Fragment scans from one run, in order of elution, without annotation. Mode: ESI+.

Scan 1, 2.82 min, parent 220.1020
138.0526 (100), 92.0513 (36), 122.1013 (26), 120.0488 (25), 138.0623 (21), 95.0687 (16), 139.0525 (15), 94.0642 (12), 79.0599 (11), 128.0660 (10), 132.0414 (10), 118.8597 (9), 161.0855 (9), 192.0904 (9), 128.0752 (9), 91.0615 (8), 92.0443 (8), 119.0689 (8), 144.0795 (7), 184.0541 (7), 137.0204 (6), 142.0666 (6), 150.0537 (6), 137.0678 (6), 189.0232 (6), 205.0365 (6), 94.9421 (5), 123.0807 (5).

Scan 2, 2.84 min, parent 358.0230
340.0403 (100), 114.0955 (16), 132.0715 (12), 269.1055 (12), 110.0969 (11), 132.0652 (10), 148.0764 (8), 88.0434 (8), 314.0896 (8), 114.0625 (7), 301.1253 (7), 215.0987 (7), 84.0795 (7), 131.1011 (7), 131.0663 (6), 227.1793 (6), 341.0400 (6), 165.1210 (6), 100.1152 (6), 276.0979 (6), 128.0692 (6), 208.9818 (6), 114.0523 (6), 169.1185 (5), 195.1334 (5), 198.0065 (5), 209.1673 (5), 277.9681 (5).

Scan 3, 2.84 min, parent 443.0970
277.0995 (100), 233.0676 (29), 189.0473 (23), 215.0576 (15), 278.1014 (13), 245.0392 (5), 137.0943 (5), 145.0164 (5), 364.1743 (5), 294.1716 (4).

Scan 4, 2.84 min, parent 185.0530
84.9635 (100), 98.9644 (42), 141.0082 (36), 79.9890 (36), 111.0962 (31), 93.9878 (23), 84.9574 (23), 81.0710 (18), 141.0144 (16), 99.9752 (15), 69.0407 (13), 92.0316 (13), 66.0516 (12), 97.0017 (12), 128.0597 (11), 102.9552 (10), 157.0775 (9), 170.0973 (9), 105.0340 (8), 114.9637 (8), 65.9954 (8), 79.0562 (8), 99.9616 (8), 140.1432 (8), 97.0998 (7), 128.0641 (7), 93.9956 (7), 113.0139 (7).

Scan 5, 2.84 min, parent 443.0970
277.0971 (100), 233.0710 (28), 110.0808 (15), 273.0923 (14), 147.0845 (13), 233.0605 (11), 234.0749 (11), 86.1050 (11), 142.1331 (11), 233.0836 (11), 356.0133 (9), 112.0871 (9), 189.0434 (9), 231.0988 (9), 389.2570 (9), 295.1623 (7), 371.2799 (7), 273.1074 (6), 254.1253 (6), 128.0727 (6), 186.1723 (6), 235.0619 (6), 266.1507 (5), 278.0984 (5), 316.1300 (5), 218.1394 (5), 150.0516 (5), 209.0639 (5).

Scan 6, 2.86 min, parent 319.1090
275.1217 (100), 201.0529 (71), 241.0651 (68), 277.1292 (64), 125.0613 (62), 275.1110 (62), 137.0479 (58), 231.0880 (57), 157.0573 (55), 183.0904 (52), 226.0961 (46), 276.1107 (42), 184.1398 (40), 278.1446 (37), 123.0764 (34), 238.1118 (34), 171.1159 (33), 153.0401 (32), 157.8224 (32), 168.1013 (32), 104.1074 (30), 107.0492 (29), 220.0786 (29), 97.0661 (28), 132.0799 (28), 181.0815 (28), 189.0542 (27), 201.0473 (26).

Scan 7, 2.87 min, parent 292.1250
210.0789 (100), 192.0668 (46), 164.0647 (13), 146.0650 (11), 233.0503 (11), 130.0633 (10), 192.0552 (10), 192.0796 (10), 145.1051 (9), 121.0037 (9), 96.0841 (9), 91.0576 (8), 56.9660 (8), 211.0682 (8), 193.1121 (8), 118.0627 (8), 193.0551 (7), 193.1021 (7), 276.1695 (7), 189.0763 (6), 210.9516 (6), 164.0765 (6), 161.0977 (6), 219.9941 (6), 204.9768 (5), 213.1648 (5), 123.0842 (5), 96.0459 (5).

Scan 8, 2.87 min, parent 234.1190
152.0724 (100), 161.1019 (11), 107.0747 (10), 160.1087 (10), 134.0628 (9), 129.0724 (9), 122.0664 (8), 161.1252 (8), 137.0768 (8), 176.1120 (7), 144.1394 (6), 148.1104 (6), 106.0632 (6), 158.0966 (6), 153.0545 (6), 81.0669 (5), 217.0246 (5), 121.9919 (5), 149.0297 (5), 189.0567 (5), 153.0751 (5), 134.0881 (5), 111.0654 (4), 148.0660 (4), 93.0520 (4), 135.0566 (4), 147.1142 (4), 173.0179 (4).

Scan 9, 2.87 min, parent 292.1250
210.0766 (100), 192.0668 (44), 119.0565 (25), 251.0511 (20), 164.0754 (20), 111.0528 (20), 81.0726 (19), 211.0757 (18), 133.0703 (18), 175.0648 (18), 246.1468 (17), 120.0805 (17), 145.0160 (15), 151.1219 (14), 176.0716 (14), 117.0052 (13), 159.1000 (13), 167.0735 (12), 125.0856 (11), 171.0396 (11), 119.0848 (11), 211.0844 (10), 151.1050 (10), 83.0860 (10), 177.1169 (10), 210.9956 (10), 211.0659 (9), 118.0678 (9).

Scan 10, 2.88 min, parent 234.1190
152.0709 (100), 147.0869 (16), 153.0711 (14), 121.0875 (12), 94.0659 (11), 122.0705 (11), 91.0553 (9), 175.1198 (9), 134.9017 (9), 153.0795 (8), 106.0695 (8), 93.0570 (7), 134.0927 (7), 175.0975 (7), 188.0739 (7), 114.9663 (6), 216.0229 (6), 191.0546 (6), 107.0756 (6), 168.0695 (6), 173.0769 (6), 218.1668 (6), 161.1084 (5), 225.1668 (5), 93.0719 (5), 134.0729 (5), 174.0914 (5), 216.0844 (5).

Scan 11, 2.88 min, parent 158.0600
143.0751 (100), 115.0518 (71), 143.0676 (41), 116.0570 (24), 142.0643 (23), 115.0587 (21), 115.0673 (17), 116.0516 (16), 91.0558 (15), 131.0675 (13), 76.9400 (13), 116.0638 (11), 90.0518 (11), 117.0713 (10), 131.0917 (8), 138.1185 (7), 72.9391 (7), 118.0675 (6), 91.0474 (5), 103.0546 (5), 71.9340 (5), 117.0507 (4), 117.0572 (4).

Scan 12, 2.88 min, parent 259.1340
114.0912 (100), 114.0973 (27), 96.0822 (14), 107.0520 (4), 214.9532 (4).

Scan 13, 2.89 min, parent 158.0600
143.0741 (100), 115.0546 (62), 116.0611 (17), 91.0554 (10), 142.0658 (7), 130.0698 (7), 144.0802 (6), 117.0579 (5), 72.9854 (5), 131.0813 (5).

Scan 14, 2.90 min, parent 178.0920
96.0450 (100), 96.0526 (13), 79.0581 (12), 91.0588 (12), 91.0645 (9), 104.0554 (8), 92.0257 (8), 117.0643 (8), 119.0458 (7), 96.9664 (7), 89.0415 (6), 80.0605 (6), 103.0582 (6), 66.0488 (5), 93.0597 (5), 130.0540 (5), 135.0937 (5), 105.0384 (5), 120.0779 (5), 120.0213 (4), 135.0636 (4), 163.0993 (4), 108.9575 (4), 132.0776 (4), 142.0842 (4), 149.0682 (4).

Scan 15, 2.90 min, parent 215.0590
107.0720 (100), 81.0691 (87), 108.0811 (67), 198.1286 (52), 111.0437 (45), 107.0833 (30), 93.9894 (29), 184.9576 (28), 109.0677 (22), 115.0552 (22), 172.0781 (20), 122.0585 (19), 108.0898 (19), 111.0479 (17), 81.0776 (16), 184.9465 (14), 185.0862 (14), 131.0781 (14), 200.1296 (13), 100.0734 (13), 114.0961 (13), 94.0669 (12), 181.8604 (12), 87.0520 (12), 196.1240 (12), 143.0704 (11), 145.0671 (11), 159.1028 (11).

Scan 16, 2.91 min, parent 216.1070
108.0825 (100), 107.0725 (84), 184.9625 (34), 198.1226 (31), 81.0674 (28), 145.0870 (21), 109.0638 (21), 199.1329 (16), 188.1413 (15), 77.0396 (13), 160.0835 (12), 106.0651 (11), 171.1054 (10), 183.1049 (10), 120.0823 (10), 79.0526 (10), 196.1109 (10), 160.0370 (10), 170.0584 (10), 134.9780 (9), 154.9438 (8), 72.0416 (8), 100.0424 (7), 113.9486 (7), 201.1189 (7), 158.1043 (6), 172.1183 (6), 132.0862 (6).

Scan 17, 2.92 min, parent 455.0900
329.0841 (100), 329.0981 (40), 254.0586 (39), 213.0038 (28), 267.0866 (28), 231.0152 (24), 210.0449 (21), 353.1063 (20), 311.0758 (18), 395.0958 (17), 168.0693 (17), 289.0562 (17), 185.0334 (16), 437.1218 (16), 154.9578 (15), 187.0236 (15), 277.0310 (15), 393.1108 (15), 201.0078 (14), 329.0630 (14), 339.1807 (14), 114.0588 (14), 394.1628 (14), 367.1326 (13), 265.0282 (11), 342.1234 (11), 205.0260 (11), 332.0089 (11).

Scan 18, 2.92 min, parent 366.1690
266.1836 (100), 136.0567 (58), 281.1522 (53), 107.0534 (41), 167.1294 (33), 172.1117 (28), 178.1296 (27), 207.0910 (25), 248.0400 (23), 164.1219 (22), 320.2189 (22), 114.0553 (21), 209.0621 (21), 285.1089 (21), 323.1415 (21), 81.0738 (19), 252.0597 (17), 244.1216 (17), 331.1801 (16), 273.0414 (16), 209.0799 (15), 141.0710 (15), 230.1077 (15), 303.0825 (15), 336.1527 (14), 138.0895 (14), 150.9839 (14), 152.1201 (13).

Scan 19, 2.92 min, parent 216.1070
107.0732 (100), 108.0811 (75), 184.9585 (27), 118.0707 (25), 98.1039 (22), 78.0480 (21), 182.0972 (17), 182.1053 (17), 106.0624 (15), 109.0669 (15), 170.0965 (13), 110.0603 (13), 115.0581 (12), 127.0606 (12), 107.0528 (11), 198.1322 (11), 198.1199 (11), 199.0398 (11), 159.1047 (11), 186.1158 (11), 98.0976 (11), 145.0935 (10), 81.0782 (10), 105.0524 (9), 168.9908 (8), 170.1062 (8), 142.0720 (6), 149.0228 (6).

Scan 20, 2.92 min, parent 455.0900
329.0884 (100), 395.1024 (51), 213.0046 (42), 311.0890 (41), 128.0817 (35), 231.0257 (34), 393.1163 (28), 393.1367 (26), 236.1331 (22), 293.1054 (18), 185.0397 (18), 330.0867 (17), 249.1277 (16), 395.0876 (16), 269.0677 (16), 162.1546 (15), 203.0523 (14), 335.2062 (13), 208.9878 (13), 394.0929 (12), 196.0314 (12), 235.0694 (12), 265.1266 (12), 394.1208 (12), 438.2103 (12), 242.1207 (11), 306.1331 (11), 398.1628 (11).

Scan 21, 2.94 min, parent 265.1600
167.1192 (100), 69.0457 (40), 183.1129 (10), 177.1503 (7), 152.0863 (7), 168.1297 (7), 166.0688 (6), 151.1221 (6), 79.0556 (6), 168.1204 (6), 248.1625 (5), 133.0712 (5), 61.0509 (5), 247.1889 (5), 79.0501 (5), 161.1221 (4), 165.0780 (4), 183.1066 (4).

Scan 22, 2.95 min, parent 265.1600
167.1183 (100), 69.0465 (34), 183.1107 (17), 183.1191 (12), 69.0412 (11), 151.1247 (8), 134.0756 (7), 184.1099 (6), 117.0645 (6), 167.0467 (5), 220.1259 (5), 184.1225 (4), 125.0286 (4), 176.1552 (4), 151.1184 (4).

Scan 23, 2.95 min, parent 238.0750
105.0354 (100), 77.0430 (32), 77.0372 (22), 220.0933 (14), 139.0894 (10), 136.0789 (8), 88.0431 (6), 133.0747 (6), 79.0527 (5), 98.1039 (5), 220.0987 (5), 221.0785 (5), 91.0542 (5), 93.0552 (5), 139.0969 (5), 106.0349 (5), 96.0903 (4), 107.0507 (4), 110.0911 (4), 202.9988 (4).

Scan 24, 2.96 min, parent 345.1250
339.1011 (100), 137.0610 (77), 228.0173 (70), 167.1163 (61), 196.1287 (61), 316.1234 (61), 214.0946 (51), 248.0966 (51), 165.1004 (49), 297.1037 (49), 247.1857 (45), 240.0948 (43), 132.1031 (41), 202.1026 (40), 265.1943 (40), 195.1122 (39), 137.1374 (38), 112.0740 (36), 149.0208 (36), 138.0531 (35), 197.0894 (35), 205.9511 (35), 112.0834 (34), 254.1244 (34), 222.8306 (32), 204.0664 (31), 255.1446 (31), 266.2128 (31).

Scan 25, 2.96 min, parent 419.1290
357.1578 (100), 359.1350 (72), 257.1112 (45), 140.1125 (43), 402.2321 (40), 231.9587 (39), 209.0869 (38), 191.0928 (36), 273.0957 (35), 275.1096 (35), 174.1579 (33), 132.0645 (30), 257.1606 (28), 321.1716 (27), 276.1125 (27), 375.2316 (25), 253.1709 (24), 235.0185 (23), 243.1355 (23), 274.0104 (21), 226.1240 (19), 228.1282 (19), 294.1658 (19), 216.1235 (19), 261.1329 (18), 269.0879 (18), 339.1462 (18), 185.0780 (17).

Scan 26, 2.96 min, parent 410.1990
392.2248 (100), 152.0586 (78), 367.1567 (60), 189.0800 (56), 305.0412 (51), 213.1235 (48), 398.7196 (46), 186.9321 (41), 269.1018 (41), 214.1094 (40), 231.1284 (40), 209.0705 (38), 232.1454 (38), 233.1545 (38), 262.1324 (37), 279.9539 (37), 281.1444 (37), 208.0783 (36), 266.0943 (36), 278.1873 (36), 262.1203 (33), 196.1207 (31), 327.8712 (31), 282.1894 (30), 326.1682 (30), 392.2652 (30), 393.1734 (30), 127.0725 (29).

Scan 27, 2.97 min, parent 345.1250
100.0808 (100), 194.0167 (89), 146.0920 (82), 247.1763 (82), 292.2059 (79), 229.1061 (74), 258.0721 (74), 240.0826 (72), 120.0481 (68), 248.1807 (63), 98.0982 (60), 199.0639 (58), 199.9607 (56), 157.0625 (54), 345.1200 (54), 171.1197 (53), 178.1189 (49), 215.0112 (49), 305.1187 (49), 164.0620 (47), 281.1011 (47), 217.1017 (46), 255.1829 (46), 106.0639 (44), 266.1581 (44), 287.1124 (44), 326.2592 (44), 164.0721 (42).

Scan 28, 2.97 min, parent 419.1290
357.1580 (100), 253.1033 (36), 359.1466 (23), 359.1350 (22), 340.0290 (18), 235.0341 (17), 257.1082 (15), 402.1317 (12), 143.0248 (11), 229.0208 (11), 361.0803 (11), 131.0201 (10), 329.0919 (10), 391.1417 (10), 338.1080 (9), 348.1503 (9), 107.0852 (9), 292.0728 (9), 360.1205 (9), 376.2094 (9), 152.0590 (8), 152.9906 (8), 324.1092 (8), 330.1303 (8), 358.1605 (8), 227.1208 (7), 249.1572 (7), 296.1472 (7).

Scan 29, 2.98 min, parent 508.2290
391.2085 (100), 419.2069 (72), 227.1160 (70), 110.0699 (65), 110.0768 (20), 209.0987 (20), 437.2106 (19), 420.2110 (17), 404.0224 (16), 392.2048 (16), 446.2715 (16), 225.0987 (13), 111.0828 (12), 185.1085 (11), 292.1585 (11), 409.2566 (11), 107.0498 (10), 438.2726 (10), 284.0987 (10), 377.1405 (10), 437.2310 (10), 251.0281 (10), 420.9342 (10), 167.0763 (9), 295.0862 (9), 93.0725 (9), 321.1472 (9), 374.1765 (9).

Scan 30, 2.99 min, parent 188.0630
104.0501 (100), 159.0958 (19), 146.0804 (16), 144.0467 (13), 146.0727 (12), 134.0969 (10), 79.0523 (10), 85.0476 (9), 87.9621 (7), 132.0556 (6), 170.0960 (6), 93.0370 (5), 105.0555 (5), 81.0705 (5), 84.0436 (5), 106.0621 (5), 91.0573 (5), 158.0941 (5), 117.0334 (4), 129.0412 (4), 148.9733 (4), 174.0785 (4).

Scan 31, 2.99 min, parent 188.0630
104.0530 (100), 104.0471 (69), 104.0577 (48), 144.0441 (25), 85.0521 (19), 146.0697 (16), 116.0310 (8), 117.0364 (8), 105.0524 (8), 116.0484 (7), 95.0638 (6), 146.0773 (6), 122.0837 (5), 147.0533 (5), 95.0232 (4), 106.0652 (4), 156.0925 (4), 143.0914 (4), 130.0659 (4).

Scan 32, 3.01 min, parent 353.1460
281.1518 (100), 293.1626 (36), 114.1004 (22), 335.1270 (21), 308.0585 (19), 239.1305 (16), 282.1356 (16), 100.0525 (15), 219.1225 (14), 109.0441 (13), 271.0721 (13), 165.0896 (12), 212.0525 (12), 307.2053 (12), 218.9371 (11), 286.0381 (11), 312.0584 (11), 124.1242 (9), 175.1409 (9), 222.0881 (9), 128.0781 (9), 144.0706 (9), 98.1018 (9), 100.1085 (9), 137.0363 (9), 166.0974 (9), 267.0340 (9), 282.1543 (9).

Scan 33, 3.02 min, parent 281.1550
69.0453 (100), 199.1077 (90), 151.1247 (81), 199.0685 (30), 199.0797 (28), 181.0204 (17), 200.0788 (12), 113.0598 (10), 182.1237 (10), 238.1220 (10), 181.1040 (10), 200.1155 (10), 205.0176 (9), 202.0521 (8), 200.0248 (8), 205.0907 (7), 249.0938 (7), 196.1393 (7), 101.0618 (7), 151.0421 (7), 200.0704 (6), 199.0267 (6), 121.0830 (6), 171.0953 (6), 159.1024 (5), 95.0281 (5), 128.9897 (5), 240.1921 (5).

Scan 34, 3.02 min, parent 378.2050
138.0668 (100), 278.1606 (95), 360.2433 (92), 321.1637 (87), 259.1173 (83), 281.1482 (79), 341.1532 (71), 243.1049 (66), 290.1885 (65), 352.0937 (64), 213.0598 (60), 249.9695 (57), 203.0072 (56), 280.1624 (53), 114.0901 (48), 233.1368 (47), 234.0593 (45), 95.0660 (44), 272.1698 (39), 282.0826 (39), 163.0863 (38), 300.1779 (36), 314.1221 (35), 229.0687 (34), 268.2142 (34), 192.9599 (32), 266.1193 (32), 110.0520 (31).

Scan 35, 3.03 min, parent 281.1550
69.0451 (100), 199.1136 (63), 199.0737 (51), 151.1201 (28), 151.1277 (13), 165.0444 (10), 281.1523 (10), 113.0632 (10), 203.0583 (9), 181.0259 (7), 143.0934 (7), 85.0294 (7), 263.1811 (7), 133.1069 (6), 134.0972 (6), 127.0401 (6), 166.9523 (6), 223.1706 (6), 147.0978 (5), 200.1151 (5), 267.1331 (5), 112.1088 (5), 199.0329 (5), 101.0667 (5), 70.0445 (4), 135.0079 (4), 179.0399 (4), 113.0557 (4).

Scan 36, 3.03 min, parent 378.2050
281.1472 (100), 342.1320 (100), 237.0450 (86), 279.1007 (76), 278.1370 (71), 136.0822 (70), 313.2151 (68), 319.1181 (65), 325.1206 (61), 360.2197 (60), 276.1948 (58), 333.0562 (56), 171.9540 (50), 170.0668 (46), 197.1889 (46), 101.0747 (45), 196.1816 (43), 317.0587 (43), 349.1371 (43), 196.1321 (42), 222.1230 (42), 233.0403 (42), 296.0722 (42), 333.2424 (42), 153.0521 (40), 162.0556 (40), 169.0573 (40), 234.0901 (40).

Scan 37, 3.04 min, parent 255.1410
143.1196 (100), 219.1564 (34), 123.0661 (21), 237.1785 (17), 237.1627 (15), 130.0879 (14), 197.1184 (12), 129.0691 (11), 121.0817 (11), 174.0154 (11), 211.0751 (10), 93.0363 (10), 127.1317 (10), 120.9832 (9), 211.0568 (9), 192.1387 (8), 127.0859 (8), 196.9905 (8), 151.0758 (7), 167.1094 (7), 108.0665 (7), 175.0929 (7), 198.1137 (7), 95.9703 (7), 99.9407 (7), 100.0749 (7), 135.9731 (7), 156.0780 (7).

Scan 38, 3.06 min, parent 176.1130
94.0643 (100), 94.0725 (23), 116.9763 (16), 117.0635 (15), 116.9876 (12), 94.9711 (12), 160.0771 (9), 117.0402 (8), 95.0685 (8), 115.0608 (7), 91.0576 (7), 53.0376 (6), 143.0740 (6), 113.0645 (6), 162.0768 (5), 92.0580 (5), 113.0591 (5), 92.0480 (5), 134.0410 (5), 105.0731 (4), 159.0547 (4).

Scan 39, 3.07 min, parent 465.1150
380.0294 (100), 303.0930 (48), 382.1472 (46), 435.1964 (45), 221.0694 (44), 132.0721 (40), 393.2364 (40), 448.2551 (39), 121.0861 (36), 373.1629 (36), 203.1464 (35), 403.2267 (35), 262.1297 (34), 306.0568 (32), 191.0774 (28), 195.0644 (28), 248.0894 (28), 385.1502 (28), 241.1361 (27), 72.0525 (26), 209.0823 (26), 265.1019 (26), 394.2341 (26), 367.1243 (25), 420.2204 (25), 422.2082 (25), 448.0745 (25), 457.3702 (25).

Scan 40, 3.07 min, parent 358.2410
213.1977 (100), 114.0902 (55), 196.1745 (30), 100.1178 (27), 340.2602 (26), 322.2543 (22), 100.1113 (21), 114.0973 (18), 230.2230 (17), 181.0141 (15), 275.0918 (15), 233.0334 (15), 217.1345 (14), 201.1241 (11), 217.1466 (11), 110.0602 (10), 230.2330 (10), 149.0629 (10), 199.0324 (10), 228.1600 (10), 254.0931 (10), 100.0717 (9), 209.1623 (9), 342.0694 (8), 236.1281 (8), 231.2330 (8), 274.1115 (8), 291.0451 (8).

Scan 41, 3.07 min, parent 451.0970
331.1762 (100), 370.1593 (47), 344.0685 (39), 364.0556 (36), 371.1797 (29), 273.0969 (27), 365.1460 (24), 202.9968 (21), 203.0155 (19), 108.0790 (16), 265.1073 (16), 362.0900 (16), 393.1505 (16), 239.0932 (15), 179.1252 (14), 316.0737 (14), 285.1424 (14), 392.2079 (14), 295.0653 (13), 288.1574 (13), 317.0752 (13), 248.0002 (12), 255.1601 (12), 365.1342 (12), 275.0927 (12), 217.0121 (12), 277.0711 (12), 280.1331 (12).

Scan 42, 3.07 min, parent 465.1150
421.2089 (100), 385.1426 (96), 393.2327 (68), 237.1222 (60), 393.2532 (60), 263.1090 (53), 377.2378 (49), 386.1560 (49), 225.8930 (47), 385.1902 (42), 215.1164 (40), 447.2465 (40), 407.1972 (39), 202.9621 (36), 238.0715 (36), 342.1925 (36), 258.0528 (35), 351.1519 (35), 396.2341 (35), 159.0904 (33), 365.8155 (33), 366.1090 (33), 146.0299 (31), 264.0009 (31), 303.1037 (31), 363.1629 (31), 414.3681 (31), 215.0406 (29).

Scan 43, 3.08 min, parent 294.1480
136.0113 (100), 205.0897 (92), 208.0848 (87), 177.0820 (84), 253.1454 (84), 139.0843 (81), 259.1790 (71), 121.0885 (68), 153.0442 (61), 146.0577 (61), 107.0470 (58), 213.0889 (58), 249.0326 (55), 160.9980 (52), 163.0721 (52), 136.0798 (48), 225.0042 (47), 121.0678 (44), 143.0859 (44), 168.0957 (44), 258.1461 (44), 99.0098 (42), 163.1185 (42), 167.0059 (42), 171.0870 (42), 259.1308 (42), 97.0670 (40), 119.0896 (40).

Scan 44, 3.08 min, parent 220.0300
138.0941 (100), 139.0935 (21), 123.0670 (19), 105.0314 (17), 79.0601 (16), 193.0668 (16), 202.0606 (11), 202.0943 (11), 123.0730 (10), 120.0837 (9), 122.0948 (9), 162.0879 (9), 77.0391 (9), 141.0125 (8), 110.0666 (8), 184.1240 (8), 92.0549 (7), 121.0417 (7), 149.1253 (7), 161.0298 (7), 96.0815 (6), 77.0443 (6), 110.9736 (6), 144.0844 (6), 147.1115 (6), 159.1055 (6), 190.0723 (6), 204.1025 (6).

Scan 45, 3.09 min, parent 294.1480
156.9069 (100), 277.1629 (82), 167.1569 (78), 277.0658 (68), 276.1678 (60), 114.0872 (59), 166.0552 (59), 190.1210 (59), 120.0814 (56), 220.1374 (55), 130.1705 (49), 125.0609 (44), 182.0189 (42), 146.0729 (41), 190.0777 (40), 197.1302 (40), 154.0414 (37), 258.0803 (37), 130.1634 (36), 88.0367 (34), 236.1377 (34), 247.9757 (34), 276.0673 (34), 117.0713 (33), 136.0697 (33), 178.0792 (33), 235.0490 (33), 277.1838 (33).

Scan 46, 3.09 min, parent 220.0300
138.0926 (100), 123.0690 (20), 138.0533 (20), 128.0675 (12), 105.0332 (12), 120.0822 (11), 202.1321 (10), 105.0403 (9), 139.1007 (9), 97.0263 (9), 116.0576 (8), 123.0778 (8), 174.1266 (8), 123.0639 (8), 115.0572 (7), 84.0923 (6), 179.0385 (6), 118.0904 (6), 119.0522 (6), 122.0922 (6), 165.0688 (5), 175.1200 (5), 202.1588 (5), 55.0544 (4), 175.0958 (4), 125.1135 (4), 192.0042 (4).

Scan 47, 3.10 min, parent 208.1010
84.9610 (100), 190.1236 (31), 107.0752 (31), 106.0657 (26), 120.0786 (14), 165.0787 (14), 151.0639 (14), 162.1322 (8), 133.0893 (7), 162.0612 (5), 164.0757 (5), 120.0865 (5), 93.0596 (5), 126.9869 (5), 191.1337 (4).

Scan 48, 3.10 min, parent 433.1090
127.0399 (100), 128.0416 (6), 242.1018 (5), 117.0462 (4).

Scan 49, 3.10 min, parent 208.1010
84.9602 (100), 107.0737 (20), 106.0681 (11), 120.0775 (7), 190.1257 (5), 106.0823 (4), 165.0653 (4).

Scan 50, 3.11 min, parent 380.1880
266.1835 (100), 363.1934 (72), 380.1871 (57), 308.1988 (49), 239.0842 (39), 266.1986 (36), 280.1819 (35), 298.8597 (29), 253.1513 (29), 266.1740 (29), 263.0749 (28), 183.0251 (26), 263.1486 (24), 177.1065 (23), 362.1573 (22), 298.1483 (22), 281.1435 (21), 281.1543 (21), 151.0510 (21), 240.2103 (21), 206.0069 (19), 261.1587 (18), 214.0965 (18), 269.0643 (16), 282.1122 (16), 101.9507 (15), 133.0720 (15), 265.0911 (15).

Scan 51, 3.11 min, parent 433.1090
127.0371 (100), 127.0445 (72), 127.0513 (18), 145.0520 (9), 390.1832 (9), 153.0685 (8), 219.0672 (8), 85.0276 (7), 336.1985 (7), 347.0242 (6), 196.1085 (6), 271.1216 (6), 142.1243 (6), 236.1023 (6), 404.0923 (6), 215.1272 (5), 231.0865 (5), 306.0758 (5), 334.2029 (5), 415.0833 (5), 244.0738 (5), 253.1447 (4), 378.2099 (4), 258.8298 (4), 337.2103 (4).

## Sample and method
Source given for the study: cover crops
Preparation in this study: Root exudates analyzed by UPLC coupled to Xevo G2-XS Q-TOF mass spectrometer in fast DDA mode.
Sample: material: root exudate
Study: CoverCrop RootExudates LCMS/MS DDA
MassIVE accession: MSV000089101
